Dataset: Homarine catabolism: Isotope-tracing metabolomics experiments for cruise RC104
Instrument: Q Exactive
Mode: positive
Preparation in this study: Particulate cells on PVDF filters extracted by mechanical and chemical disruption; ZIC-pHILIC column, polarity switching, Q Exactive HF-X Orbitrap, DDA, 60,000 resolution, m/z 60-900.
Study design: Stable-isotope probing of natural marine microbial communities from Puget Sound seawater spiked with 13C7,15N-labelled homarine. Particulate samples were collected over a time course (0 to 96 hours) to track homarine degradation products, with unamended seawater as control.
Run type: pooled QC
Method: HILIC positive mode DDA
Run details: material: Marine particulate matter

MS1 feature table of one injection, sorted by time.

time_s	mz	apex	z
408	181.1697	7.7e3	-
409	141.0657	8.5e3	-
409	204.1228	8.4e3	-
411	278.2111	8.5e3	-
414	201.0521	3.5e4	-
414	278.2022	7.7e3	-
415	227.1023	1.1e4	-
415	162.1121	1.1e4	-
415	142.0516	1.0e4	-
415	95.0494	9.4e3	-
415	139.0397	9.0e3	-
417	198.0984	1.6e4	-
417	240.1088	1.5e4	-
417	119.0353	9.4e3	-
417	185.1072	8.4e3	-
417	295.0658	7.9e3	-
418	110.0351	1.2e4	-
418	217.1068	9.8e3	-
418	96.0641	8.7e3	-
420	139.0460	5.3e4	-
420	140.0494	2.6e4	-
420	200.0541	9.8e3	-
420	190.0497	9.4e3	-
420	195.0987	8.9e3	-
420	140.0430	8.8e3	-
420	160.0245	8.3e3	-
420	296.0452	7.7e3	-
421	84.0579	3.6e4	-
421	183.1005	1.9e4	-
421	154.0722	8.5e3	-
422	175.0015	3.1e4	-
422	256.0586	1.0e4	-
422	181.0095	9.8e3	-
422	87.0558	9.1e3	-
424	157.0831	3.6e4	-
424	150.0773	3.2e4	-
425	120.1020	3.8e4	-
425	144.9273	3.4e4	-
425	229.1009	1.2e4	-
425	213.0927	8.5e3	-
425	245.0951	7.8e3	-
425	161.9987	7.6e3	-
427	124.0412	5.0e4	-
427	195.1225	2.0e4	-
428	250.0795	1.9e4	-
428	147.0875	1.4e4	-
428	218.1021	1.3e4	-
429	162.1122	5.0e4	-
429	148.0966	1.9e4	-
429	108.0684	8.0e3	-
432	94.5458	2.8e4	-
432	196.0637	1.2e4	-
432	185.0770	8.2e3	-
433	162.1123	5.2e4	-
433	84.0578	3.0e4	-
433	83.0558	1.3e4	-
433	196.0802	1.1e4	-
433	186.1851	9.0e3	-
433	313.1430	8.7e3	-
433	114.0551	7.9e3	-
435	195.1223	1.2e4	-
435	133.0987	1.1e4	-
436	361.1600	2.7e4	1
438	263.1108	1.5e4	-
438	83.0659	1.3e4	-
438	215.0888	1.2e4	-
438	212.0326	1.1e4	-
438	237.1958	8.8e3	-
438	310.1286	7.9e3	-
439	161.0919	3.9e4	-
439	109.0762	3.1e4	-
439	104.1072	1.7e4	-
439	251.1023	1.7e4	-
439	148.0966	1.6e4	-
439	197.0919	1.2e4	-
439	111.0393	1.2e4	-
439	126.1026	9.0e3	-
439	170.1286	8.5e3	-
439	216.0951	8.0e3	-
440	229.1214	2.5e4	-
440	150.1124	1.6e4	-
440	106.9718	1.2e4	-
440	206.0457	1.1e4	-
440	168.0687	9.7e3	-
442	283.1284	5.0e4	1
442	340.1546	3.2e4	-
442	151.1439	2.4e4	-
442	338.1599	2.3e4	-
442	133.0988	1.9e4	-
442	77.0733	1.3e4	-
442	208.0967	1.2e4	-
442	129.1386	1.2e4	-
442	236.1641	9.1e3	-
442	241.0815	7.7e3	-
443	286.1412	4.0e4	-
443	94.5470	2.6e4	-
443	85.0513	1.8e4	-
443	270.1207	1.4e4	-
443	236.1241	1.1e4	-
443	234.0560	1.0e4	-
